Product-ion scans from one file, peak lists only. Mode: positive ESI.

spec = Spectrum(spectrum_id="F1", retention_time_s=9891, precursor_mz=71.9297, m_z=np.array([71.9298, 55.9346, 42.0342, 55.9585, 57.0584, 56.0490, 55.0549]), rel=np.array([100, 63, 34, 23, 18, 13, 13]))

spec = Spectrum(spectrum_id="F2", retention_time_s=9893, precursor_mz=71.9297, m_z=np.array([55.9348, 71.9288, 56.0495, 57.0577, 42.0351, 55.0541, 44.0488, 55.9565]), rel=np.array([100, 67, 37, 33, 23, 20, 15, 4]))

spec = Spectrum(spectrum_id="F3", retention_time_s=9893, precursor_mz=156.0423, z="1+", m_z=np.array([82.9576, 72.9376, 71.9281, 86.9451, 71.9526, 51.9406, 128.0117, 114.9473, 82.9911]), rel=np.array([100, 56, 50, 37, 34, 29, 13, 12, 9]))

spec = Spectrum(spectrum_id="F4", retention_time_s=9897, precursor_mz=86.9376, m_z=np.array([70.9416, 69.9343, 55.9351, 53.9393, 86.9380, 44.0504, 41.0398, 42.0355, 57.9315, 58.9409, 56.9424, 44.9959]), rel=np.array([100, 86, 42, 34, 23, 23, 21, 17, 10, 7, 7, 5]))

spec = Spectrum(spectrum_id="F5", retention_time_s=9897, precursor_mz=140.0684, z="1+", m_z=np.array([54.9475, 83.9310, 96.0777, 57.9349, 95.9737, 98.9386, 70.9427, 51.9404, 68.9443, 52.9991, 67.9355, 120.9534, 52.9402, 53.9392, 126.9420, 121.9521]), rel=np.array([100, 24, 23, 19, 18, 12, 11, 9, 6, 5, 5, 5, 5, 5, 4, 3]))

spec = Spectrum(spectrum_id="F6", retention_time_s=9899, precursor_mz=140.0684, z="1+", m_z=np.array([54.9473, 95.9735, 83.9302, 51.9395, 96.0778, 57.9360, 98.9353, 121.9529, 67.9343, 99.9398, 70.9406, 81.9365, 122.9511]), rel=np.array([100, 27, 25, 23, 20, 8, 8, 7, 5, 4, 4, 4, 3]))

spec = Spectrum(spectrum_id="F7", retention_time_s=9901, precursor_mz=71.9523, m_z=np.array([71.9515, 42.0342, 55.9349, 57.0568, 56.0488, 53.9382, 55.0540, 54.0902, 44.1216, 40.0855, 42.0592]), rel=np.array([100, 74, 68, 14, 12, 8, 8, 5, 4, 3, 3]))

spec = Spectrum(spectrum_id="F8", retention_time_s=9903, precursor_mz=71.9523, m_z=np.array([55.9354, 71.9508, 57.0572, 44.0500, 42.0338, 44.0129, 53.0388, 56.0500, 55.0536, 70.0629]), rel=np.array([100, 75, 69, 36, 34, 27, 24, 13, 11, 4]))

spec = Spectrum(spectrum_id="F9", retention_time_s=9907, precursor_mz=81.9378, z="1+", m_z=np.array([81.9364, 55.9338, 53.9389, 54.0332, 79.0522, 55.0533]), rel=np.array([100, 64, 46, 40, 39, 26]))

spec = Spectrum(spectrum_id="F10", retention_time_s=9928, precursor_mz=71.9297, m_z=np.array([55.9351, 71.9296, 42.0343, 57.0576, 44.0499, 55.0409, 70.0658]), rel=np.array([100, 91, 42, 41, 25, 23, 22]))

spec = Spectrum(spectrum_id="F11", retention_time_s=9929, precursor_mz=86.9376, m_z=np.array([69.9332, 53.9401, 70.9420, 43.0544, 40.9695, 44.0518, 86.9356, 68.9818, 58.9593]), rel=np.array([100, 42, 38, 21, 19, 14, 10, 6, 5]))

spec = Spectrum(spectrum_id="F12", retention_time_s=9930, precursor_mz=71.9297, m_z=np.array([55.9345, 71.9294, 55.9574, 42.0343, 44.0490, 53.0390, 57.0579, 56.0491, 55.0538, 40.2064, 57.2697]), rel=np.array([100, 73, 46, 36, 34, 28, 24, 20, 13, 4, 4]))

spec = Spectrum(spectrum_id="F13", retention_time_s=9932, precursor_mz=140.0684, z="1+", m_z=np.array([54.9475, 83.9294, 95.9730, 57.9348, 98.9358, 51.9408, 81.0544, 67.9346, 96.0772, 70.0642, 79.9473, 97.9369]), rel=np.array([100, 31, 23, 12, 10, 10, 9, 8, 7, 6, 4, 4]))

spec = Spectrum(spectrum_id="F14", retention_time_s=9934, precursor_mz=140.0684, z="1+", m_z=np.array([54.9474, 95.9724, 81.0539, 96.0771, 83.9294, 51.9401, 57.9338, 67.9359, 121.9509, 56.9433, 98.9345, 107.0742, 55.0535, 68.0468]), rel=np.array([100, 19, 18, 15, 11, 10, 10, 9, 8, 7, 5, 5, 4, 4]))

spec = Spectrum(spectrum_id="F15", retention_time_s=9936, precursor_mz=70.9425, m_z=np.array([70.9418, 53.9391, 55.9353, 54.6170]), rel=np.array([100, 45, 11, 7]))

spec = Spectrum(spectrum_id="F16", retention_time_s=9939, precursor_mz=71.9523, m_z=np.array([71.9519, 55.9351, 42.0352, 57.0574, 43.0544, 43.0376, 56.0501, 43.9529, 44.0499, 55.9583, 56.3819, 55.3593]), rel=np.array([100, 75, 75, 29, 22, 21, 19, 18, 18, 5, 4, 3]))

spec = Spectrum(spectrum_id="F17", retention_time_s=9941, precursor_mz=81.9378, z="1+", m_z=np.array([55.9346, 40.9873, 66.0465, 56.9646, 66.0723, 55.9623]), rel=np.array([100, 84, 77, 11, 5, 3]))

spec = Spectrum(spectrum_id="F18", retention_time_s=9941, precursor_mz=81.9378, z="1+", m_z=np.array([67.0431, 49.9874, 40.0632]), rel=np.array([100, 67, 16]))

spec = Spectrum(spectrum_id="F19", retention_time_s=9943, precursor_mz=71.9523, m_z=np.array([71.9520, 42.0341, 55.9344, 44.0498, 55.0537, 70.0657, 57.0576, 42.1996, 55.9545, 57.2183, 43.9525]), rel=np.array([100, 79, 73, 23, 13, 11, 5, 4, 4, 3, 3]))

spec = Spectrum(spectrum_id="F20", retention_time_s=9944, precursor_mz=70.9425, m_z=np.array([53.9396, 70.9426]), rel=np.array([100, 72]))

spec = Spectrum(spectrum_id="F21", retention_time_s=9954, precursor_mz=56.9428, m_z=np.array([56.9426, 42.9558]), rel=np.array([100, 6]))

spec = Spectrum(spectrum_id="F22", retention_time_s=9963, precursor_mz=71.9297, m_z=np.array([71.9295, 57.0585, 56.0495, 42.0336, 44.0501, 55.9347, 70.0648, 41.0386, 56.4393]), rel=np.array([100, 68, 60, 55, 53, 48, 38, 25, 4]))

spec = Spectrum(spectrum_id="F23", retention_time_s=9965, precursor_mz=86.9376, m_z=np.array([69.9339, 70.9409, 42.9656, 56.9429, 44.0484, 81.9451, 58.0641]), rel=np.array([100, 64, 27, 27, 18, 10, 9]))

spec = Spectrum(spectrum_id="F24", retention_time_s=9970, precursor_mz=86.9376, m_z=np.array([69.9337, 70.9421, 43.0549, 57.9340, 44.0128, 55.9340, 42.9667, 40.9691, 68.9323]), rel=np.array([100, 27, 18, 18, 10, 7, 6, 6, 3]))

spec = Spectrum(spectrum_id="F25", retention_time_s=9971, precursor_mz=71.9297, m_z=np.array([57.0580, 55.9346, 42.0342, 71.9284, 44.0499, 56.0510, 55.0557, 55.9573, 55.0382, 40.2415, 40.1932, 57.4576]), rel=np.array([100, 80, 69, 50, 46, 37, 32, 15, 12, 7, 5, 3]))

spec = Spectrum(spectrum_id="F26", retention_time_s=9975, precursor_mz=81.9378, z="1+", m_z=np.array([67.0513, 54.0424, 55.0175, 55.9345, 81.9367, 40.9882, 80.0446, 67.0848]), rel=np.array([100, 69, 66, 54, 22, 21, 9, 5]))

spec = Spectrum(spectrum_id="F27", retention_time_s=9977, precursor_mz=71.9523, m_z=np.array([71.9519, 57.0578, 55.9348, 55.0545, 42.0337, 56.0496, 44.0503, 55.9577, 54.9362, 66.6050]), rel=np.array([100, 83, 54, 39, 38, 23, 13, 12, 8, 5]))

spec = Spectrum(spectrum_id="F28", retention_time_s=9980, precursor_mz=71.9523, m_z=np.array([56.0507, 42.0345, 44.0502, 71.9521, 55.9346, 57.0579, 55.0552, 53.9387, 44.0757]), rel=np.array([100, 96, 89, 81, 69, 43, 23, 5, 3]))

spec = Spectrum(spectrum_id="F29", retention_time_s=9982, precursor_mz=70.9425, m_z=np.array([53.9393, 70.9424, 42.4907, 55.9343, 44.0490, 44.2530]), rel=np.array([100, 86, 15, 13, 9, 5]))

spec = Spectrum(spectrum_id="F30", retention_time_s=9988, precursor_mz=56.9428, m_z=np.array([55.9347, 56.9424, 56.9653, 56.0503, 57.0529]), rel=np.array([100, 21, 10, 2, 1]))

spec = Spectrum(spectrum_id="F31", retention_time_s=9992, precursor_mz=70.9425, m_z=np.array([70.9418, 41.0395, 40.9689, 53.9388]), rel=np.array([100, 26, 6, 5]))

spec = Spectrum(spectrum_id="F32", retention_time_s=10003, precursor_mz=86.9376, m_z=np.array([70.9421, 69.9344, 53.9394, 70.0379, 41.0385, 44.0482, 43.0186, 58.9328, 81.9442, 55.9337]), rel=np.array([100, 66, 40, 30, 28, 19, 19, 6, 6, 4]))

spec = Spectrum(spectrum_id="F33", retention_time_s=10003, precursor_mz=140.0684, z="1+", m_z=np.array([54.9473, 83.9311, 96.0785, 140.0671, 98.9372, 81.0539, 57.9347, 79.9483, 121.9506, 95.9733, 67.9327, 98.9127, 80.9449, 70.9400, 82.9365]), rel=np.array([100, 36, 26, 20, 13, 12, 11, 11, 11, 9, 7, 6, 4, 4, 3]))

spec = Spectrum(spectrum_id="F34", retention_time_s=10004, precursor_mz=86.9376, m_z=np.array([69.9342, 70.9416, 58.9598, 43.0560, 58.9392, 86.9358, 43.0179, 53.9390, 56.9412, 55.9342, 70.0513]), rel=np.array([100, 49, 15, 12, 8, 8, 8, 8, 6, 5, 5]))

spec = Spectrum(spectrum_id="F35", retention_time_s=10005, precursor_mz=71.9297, m_z=np.array([56.0501, 71.9292, 57.0579, 55.9346, 55.0549, 70.0642, 43.0182, 43.9532, 44.0503, 42.0354, 56.4764, 55.4407, 44.1858, 64.8179]), rel=np.array([100, 98, 89, 63, 54, 51, 28, 26, 24, 23, 7, 6, 5, 3]))

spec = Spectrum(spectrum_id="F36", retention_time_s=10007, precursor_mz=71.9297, m_z=np.array([55.9348, 71.9287, 57.0577, 42.0345, 55.0539, 55.9576, 44.0484, 56.0510, 58.1158]), rel=np.array([100, 78, 44, 36, 26, 22, 10, 6, 3]))

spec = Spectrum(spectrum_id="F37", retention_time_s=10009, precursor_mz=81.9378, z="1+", m_z=np.array([40.9871, 55.0546, 79.9410, 67.0404, 55.9340, 55.0782]), rel=np.array([100, 59, 54, 31, 18, 4]))

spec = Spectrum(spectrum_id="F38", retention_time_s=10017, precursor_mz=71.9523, m_z=np.array([71.9528, 42.0339, 55.9348, 57.0584, 44.0490, 40.6820, 56.4316]), rel=np.array([100, 95, 65, 15, 6, 4, 3]))

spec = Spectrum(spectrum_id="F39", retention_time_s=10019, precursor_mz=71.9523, m_z=np.array([71.9514, 55.9345, 57.0577, 56.0505, 44.9921, 42.0345, 44.0498, 45.0124]), rel=np.array([100, 75, 57, 35, 22, 19, 9, 2]))

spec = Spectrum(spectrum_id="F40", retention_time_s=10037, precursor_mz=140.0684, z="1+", m_z=np.array([54.9474, 83.9314, 96.0788, 140.0648, 95.9728, 57.9345, 80.0466, 70.9422, 53.9392, 52.9995, 67.9313, 101.0195, 81.9381]), rel=np.array([100, 28, 21, 20, 9, 9, 6, 6, 5, 4, 4, 4, 3]))

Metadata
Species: Homo sapiens
Mass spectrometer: 6545 Q-TOF LC/MS
Study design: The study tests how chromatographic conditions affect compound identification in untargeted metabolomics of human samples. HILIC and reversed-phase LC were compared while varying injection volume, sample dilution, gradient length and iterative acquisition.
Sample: dose: 10 uL injection
Data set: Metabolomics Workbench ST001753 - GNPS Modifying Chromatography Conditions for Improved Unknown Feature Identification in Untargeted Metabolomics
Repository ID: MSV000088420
